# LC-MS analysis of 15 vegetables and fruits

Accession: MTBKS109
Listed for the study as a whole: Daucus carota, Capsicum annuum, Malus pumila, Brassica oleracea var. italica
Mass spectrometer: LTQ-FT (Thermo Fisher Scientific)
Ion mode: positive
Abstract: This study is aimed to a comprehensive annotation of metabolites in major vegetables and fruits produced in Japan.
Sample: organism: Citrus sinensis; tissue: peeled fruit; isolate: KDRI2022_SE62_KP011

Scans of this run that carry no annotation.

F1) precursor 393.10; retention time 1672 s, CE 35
peak_mz,rel. int.
148.92,80
212.91,47
231.05,58
249.01,49
273.03,44
279.75,58
290.93,578
333.13,38
344.92,40
346.94,103
349.18,140
356.64,50
357.29,61
364.94,57
375.03,1000
376.40,39
381.32,42
383.73,74

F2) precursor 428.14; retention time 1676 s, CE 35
peak_mz,rel. int.
135.99,26
248.22,12
265.16,13
266.03,11
322.37,16
337.99,11
348.18,17
373.43,11
374.96,69
384.17,22
392.99,1000
409.39,37
410.71,579
418.35,13

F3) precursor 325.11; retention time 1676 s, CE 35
peak_mz,rel. int.
144.98,11
162.80,14
212.04,38
268.17,1000
269.13,202
270.94,17
288.82,84
306.20,14
307.20,63

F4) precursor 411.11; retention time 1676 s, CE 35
peak_mz,rel. int.
213.16,37
230.09,63
239.10,65
248.26,59
249.07,30
291.14,43
303.00,89
320.99,468
334.62,120
336.13,81
338.21,36
350.97,192
354.35,33
362.94,54
374.99,123
379.19,29
393.10,1000
401.66,51

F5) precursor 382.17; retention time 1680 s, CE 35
peak_mz,rel. int.
202.13,21
220.05,321
234.04,10
235.08,13
236.06,33
251.08,16
252.29,64
253.17,129
307.27,13
328.10,90
331.97,11
338.04,10
346.20,100
364.12,1000
366.03,20
373.38,19

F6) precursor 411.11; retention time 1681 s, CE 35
peak_mz,rel. int.
213.20,50
248.98,79
290.92,91
303.02,55
311.32,37
321.03,271
333.00,71
335.58,116
350.98,120
353.27,35
363.22,38
367.43,77
375.14,58
382.53,42
392.45,119
393.06,1000
394.10,67
402.24,59

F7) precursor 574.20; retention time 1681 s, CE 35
peak_mz,rel. int.
175.01,228
277.03,119
298.15,114
305.19,48
337.02,49
385.14,170
403.13,243
412.16,1000
418.04,93
421.17,96
442.58,55
447.25,94
529.47,45
530.28,110
537.92,93
555.46,59
556.28,466
561.78,60

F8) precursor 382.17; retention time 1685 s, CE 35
peak_mz,rel. int.
202.07,13
220.05,458
234.09,21
235.05,27
236.01,60
251.11,32
252.30,52
253.08,139
293.02,44
307.15,20
328.19,96
336.27,12
346.12,115
362.23,13
364.18,1000
365.24,20

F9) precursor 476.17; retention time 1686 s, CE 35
peak_mz,rel. int.
134.05,18
152.03,121
169.99,204
296.24,14
314.10,14
332.23,22
363.26,247
378.15,11
396.30,19
404.33,12
414.19,86
416.28,21
422.22,33
439.64,17
440.28,122
458.23,1000

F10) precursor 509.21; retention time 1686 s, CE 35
peak_mz,rel. int.
160.00,654
171.97,231
190.01,773
191.06,379
226.08,290
238.18,201
256.23,175
268.07,179
280.11,525
298.22,349
347.22,195
430.20,629
442.07,507
448.21,1000
460.33,528
466.24,786
478.26,593
491.25,432

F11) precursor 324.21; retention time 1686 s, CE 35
peak_mz,rel. int.
203.11,15
212.09,32
268.14,1000
306.11,44

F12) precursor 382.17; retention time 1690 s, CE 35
peak_mz,rel. int.
163.95,15
202.06,19
220.15,346
234.03,14
236.07,69
251.00,22
252.13,53
253.13,179
293.12,35
307.11,16
308.46,11
328.20,111
336.09,14
346.08,92
361.65,19
364.08,1000
372.55,17
373.32,15

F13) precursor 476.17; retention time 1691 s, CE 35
peak_mz,rel. int.
133.95,23
152.00,120
169.97,176
216.08,40
296.22,13
314.12,31
332.20,29
356.28,28
363.19,812
378.42,11
396.41,11
404.40,13
414.28,55
416.31,18
422.22,49
440.26,154
458.20,1000
459.22,18

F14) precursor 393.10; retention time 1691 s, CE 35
peak_mz,rel. int.
148.92,156
149.98,54
169.02,86
212.96,82
230.93,135
248.97,80
272.96,58
278.04,81
291.07,934
346.54,77
347.15,56
348.58,69
349.32,60
357.20,88
365.12,71
374.32,440
375.17,1000
383.82,168

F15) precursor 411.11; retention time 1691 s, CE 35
peak_mz,rel. int.
159.00,34
201.06,53
213.10,50
249.02,60
290.91,97
303.23,46
304.14,36
310.89,52
318.74,35
321.04,184
334.85,61
350.99,92
362.99,46
367.24,49
375.26,94
380.59,35
393.03,1000
394.00,76

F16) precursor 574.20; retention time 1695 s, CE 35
peak_mz,rel. int.
174.95,77
259.11,30
276.96,153
298.26,108
403.19,41
412.16,1000
421.12,23
445.21,11
529.52,23
537.87,15
555.39,37
556.17,49

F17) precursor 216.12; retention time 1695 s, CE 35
peak_mz,rel. int.
125.94,288
198.04,1000

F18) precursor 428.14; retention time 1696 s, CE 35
peak_mz,rel. int.
135.93,37
177.11,13
248.23,13
265.19,48
266.22,27
338.09,13
374.98,37
382.06,18
383.81,13
393.01,1000
404.92,12
409.33,42
410.74,647
419.67,16

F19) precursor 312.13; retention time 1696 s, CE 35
peak_mz,rel. int.
144.82,11
197.11,25
213.16,12
230.90,38
248.90,1000
266.03,31
276.92,34
294.16,183
294.82,152
302.87,21

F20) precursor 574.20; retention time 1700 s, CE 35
peak_mz,rel. int.
175.00,80
259.08,42
276.97,202
298.13,122
316.24,22
385.17,13
403.27,12
412.25,1000
420.93,26
436.98,12
476.32,10
529.07,24
530.22,13
555.49,12
556.36,64

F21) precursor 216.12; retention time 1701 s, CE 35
peak_mz,rel. int.
126.01,305
198.03,1000

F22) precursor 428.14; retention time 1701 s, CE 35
peak_mz,rel. int.
135.97,27
144.98,29
176.97,306
178.04,40
248.10,172
249.19,58
265.15,604
266.17,152
321.15,11
338.22,10
339.07,14
374.88,44
382.18,16
393.07,1000
409.82,112
410.74,662
418.48,16

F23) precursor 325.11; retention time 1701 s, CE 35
peak_mz,rel. int.
144.98,12
162.94,16
212.09,33
268.15,1000
269.18,226
270.93,18
288.86,90
306.00,13
307.04,41

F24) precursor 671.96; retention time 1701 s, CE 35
peak_mz,rel. int.
261.09,202
464.96,334
509.15,199
510.35,386
539.00,410
543.13,154
566.86,173
573.14,289
613.17,239
626.10,233
628.12,447
631.83,147
635.20,418
647.12,177
653.03,382
654.31,1000
655.48,525
662.89,197

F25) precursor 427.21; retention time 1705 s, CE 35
peak_mz,rel. int.
144.98,64
176.97,510
248.12,303
265.17,1000
321.10,22
339.06,24
409.18,29
410.16,115

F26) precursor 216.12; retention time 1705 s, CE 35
peak_mz,rel. int.
125.95,304
198.04,1000

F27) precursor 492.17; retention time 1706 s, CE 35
peak_mz,rel. int.
193.05,26
216.16,13
260.17,188
278.07,50
330.24,19
363.20,12
371.23,16
389.17,208
399.12,13
407.21,1000
448.22,67
458.15,18
473.59,30
474.39,57
475.35,15
483.26,31

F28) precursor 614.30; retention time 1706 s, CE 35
peak_mz,rel. int.
314.13,836
343.21,1000
414.48,260
434.09,315
450.05,201
453.12,224
552.46,135
570.05,126
570.73,169
576.45,223
578.16,286
583.73,206
586.19,240
595.31,175
596.28,276
597.17,226
598.09,220
605.45,152

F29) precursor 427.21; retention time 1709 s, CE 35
peak_mz,rel. int.
144.97,59
176.97,493
248.18,283
265.15,1000
321.10,22
339.23,23
409.18,18
410.18,124

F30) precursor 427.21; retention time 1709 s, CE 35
peak_mz,rel. int.
144.99,73
176.98,510
178.08,71
248.14,236
249.15,51
265.13,1000
266.14,197
321.15,21
339.11,23
392.98,50
409.50,11
410.24,128
411.05,57

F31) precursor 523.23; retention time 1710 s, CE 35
peak_mz,rel. int.
159.98,345
183.96,297
202.04,236
205.21,260
219.86,308
252.18,264
268.09,300
280.10,875
298.21,663
316.17,423
334.21,169
424.19,633
442.23,1000
460.32,878
478.23,751
496.85,235
505.14,816
513.70,313

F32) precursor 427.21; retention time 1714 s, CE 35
peak_mz,rel. int.
144.95,70
176.93,527
248.10,307
265.11,1000
321.18,23
339.16,21
343.23,11
409.40,27
410.21,111

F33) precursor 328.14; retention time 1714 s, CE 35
peak_mz,rel. int.
292.13,22
310.12,1000

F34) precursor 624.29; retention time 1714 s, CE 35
peak_mz,rel. int.
265.12,1000
341.28,122
343.69,176
344.78,194
408.95,390
426.51,322
444.91,156
462.22,162
495.28,158
518.60,146
546.78,129
557.77,135
587.53,203
588.86,500
592.57,372
606.06,578
606.86,675
611.86,230

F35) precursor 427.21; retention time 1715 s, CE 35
peak_mz,rel. int.
144.98,69
145.99,14
176.94,503
178.05,85
248.16,257
249.18,82
265.14,1000
266.14,240
321.05,28
339.03,32
393.10,34
410.12,135
411.14,60
418.52,11

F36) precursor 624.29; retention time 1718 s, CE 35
peak_mz,rel. int.
203.18,94
229.19,91
246.91,108
265.14,1000
408.80,90
426.55,615
427.32,86
444.62,424
462.24,93
542.38,72
570.89,73
581.41,97
588.44,80
589.10,289
591.94,139
606.32,633
607.06,210
613.11,72

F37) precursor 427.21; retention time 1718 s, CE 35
peak_mz,rel. int.
144.96,66
176.96,493
178.08,96
248.13,246
249.24,70
265.12,1000
266.12,259
321.05,27
339.17,22
393.13,38
409.48,20
410.19,110
411.17,59

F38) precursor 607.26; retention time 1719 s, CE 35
peak_mz,rel. int.
245.18,249
265.12,254
407.43,227
427.15,281
444.46,266
445.39,614
478.03,120
492.08,1000
494.85,172
502.87,245
526.40,397
563.28,262
570.90,316
585.87,220
588.99,923
590.23,123
595.05,202
598.22,367

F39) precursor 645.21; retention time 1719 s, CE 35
peak_mz,rel. int.
405.03,16
464.20,24
465.14,37
483.18,1000
484.31,13
505.13,13
555.03,21
583.32,18
585.45,14
587.41,21
599.28,42
602.26,32
608.26,17
612.38,37
618.46,18
620.00,14
626.61,125
627.59,81

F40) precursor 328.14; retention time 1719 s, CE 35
peak_mz,rel. int.
310.13,1000

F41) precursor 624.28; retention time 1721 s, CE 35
peak_mz,rel. int.
247.03,101
265.03,1000
408.64,97
409.32,53
415.20,55
426.64,343
427.28,249
439.99,82
444.04,137
444.79,445
453.20,52
491.90,70
570.71,56
580.32,63
587.56,109
588.75,158
606.36,452
607.10,302

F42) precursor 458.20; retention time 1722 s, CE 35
peak_mz,rel. int.
144.96,11
152.03,346
186.98,12
259.99,15
314.23,49
326.05,19
396.22,1000
398.28,13
422.27,103
440.19,125

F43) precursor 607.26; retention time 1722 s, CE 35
peak_mz,rel. int.
265.11,301
287.23,92
426.58,195
427.37,335
445.15,187
486.74,93
492.30,195
509.35,119
517.09,311
518.76,249
524.32,99
535.70,121
556.96,318
561.12,117
563.44,226
571.07,314
589.21,1000
597.84,227

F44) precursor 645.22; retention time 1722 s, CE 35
peak_mz,rel. int.
321.52,23
464.98,81
483.24,1000
524.12,13
553.63,20
555.97,14
578.63,21
582.54,13
585.54,12
600.52,25
601.24,15
608.86,17
609.63,18
613.67,17
620.66,23
626.35,99
627.25,49
627.92,15

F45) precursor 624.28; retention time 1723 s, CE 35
peak_mz,rel. int.
265.09,328
266.11,1000
310.40,187
409.04,123
410.23,124
419.33,234
427.06,230
427.88,503
445.36,260
446.06,149
463.08,127
504.92,110
518.08,138
581.94,235
589.66,358
604.50,315
607.45,582
608.33,199

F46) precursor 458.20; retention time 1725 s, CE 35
peak_mz,rel. int.
151.97,311
314.20,36
326.20,14
396.22,1000
398.19,14
422.33,101
440.32,124

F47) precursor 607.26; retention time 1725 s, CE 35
peak_mz,rel. int.
199.06,165
229.97,209
247.41,172
265.05,650
388.20,203
426.70,758
435.96,162
478.29,297
483.16,201
486.92,388
494.27,236
509.51,317
571.09,313
588.48,1000
589.44,770
590.30,431
593.42,668
597.91,296

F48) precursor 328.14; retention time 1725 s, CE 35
peak_mz,rel. int.
310.15,1000

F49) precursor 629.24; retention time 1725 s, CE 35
peak_mz,rel. int.
467.26,1000
509.38,43
611.29,30
617.53,11

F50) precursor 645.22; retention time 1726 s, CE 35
peak_mz,rel. int.
365.14,10
405.08,15
430.34,11
458.79,16
465.10,47
483.21,1000
554.87,32
578.86,12
599.37,22
601.46,30
626.60,90
627.38,56
628.38,15
630.51,24

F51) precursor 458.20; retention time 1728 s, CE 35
peak_mz,rel. int.
152.06,308
260.14,16
314.23,43
326.20,23
396.29,1000
422.22,96
440.26,133

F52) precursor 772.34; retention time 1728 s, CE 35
peak_mz,rel. int.
228.95,31
247.09,187
265.11,1000
324.79,10
328.15,13
409.19,314
426.17,26
426.77,305
444.74,40
562.42,10
571.06,22
575.51,11
589.08,73
606.88,26
609.51,35
643.19,36
683.40,12

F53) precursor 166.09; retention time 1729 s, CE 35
peak_mz,rel. int.
119.91,1000
149.01,48

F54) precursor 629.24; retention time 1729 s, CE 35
peak_mz,rel. int.
467.34,1000
509.33,19
611.37,24

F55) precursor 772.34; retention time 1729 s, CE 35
peak_mz,rel. int.
229.21,48
246.98,126
247.83,44
265.05,1000
266.15,190
409.18,225
410.24,48
426.66,244
427.39,118
428.06,43
444.71,100
472.29,59
570.92,23
588.83,64
589.68,38
611.09,31
632.65,18
729.07,16

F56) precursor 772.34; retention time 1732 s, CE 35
peak_mz,rel. int.
229.13,20
247.06,159
265.10,1000
328.10,16
391.23,13
409.21,167
425.75,19
426.83,312
444.84,66
571.00,12
589.29,31
607.00,14
610.00,43
642.09,13
643.24,15
754.22,13

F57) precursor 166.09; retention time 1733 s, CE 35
peak_mz,rel. int.
119.90,1000
148.94,49

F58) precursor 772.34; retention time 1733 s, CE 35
peak_mz,rel. int.
229.16,17
247.09,177
265.07,1000
266.11,89
328.02,14
409.11,160
426.73,326
427.56,14
428.18,20
444.10,15
444.79,74
445.79,13
472.23,10
570.82,19
588.88,55
606.38,10
610.09,29
643.45,21

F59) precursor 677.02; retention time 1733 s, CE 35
peak_mz,rel. int.
313.16,328
370.31,341
429.02,305
433.26,253
460.50,594
468.17,742
493.17,303
496.45,298
507.15,393
514.97,336
547.17,647
548.51,275
558.60,279
611.27,276
631.60,329
640.67,262
650.37,253
659.28,1000

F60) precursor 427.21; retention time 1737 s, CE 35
peak_mz,rel. int.
144.88,60
176.93,525
206.16,13
248.16,253
265.14,1000
321.12,26
339.18,27
343.32,10
391.22,10
409.69,29
410.31,115
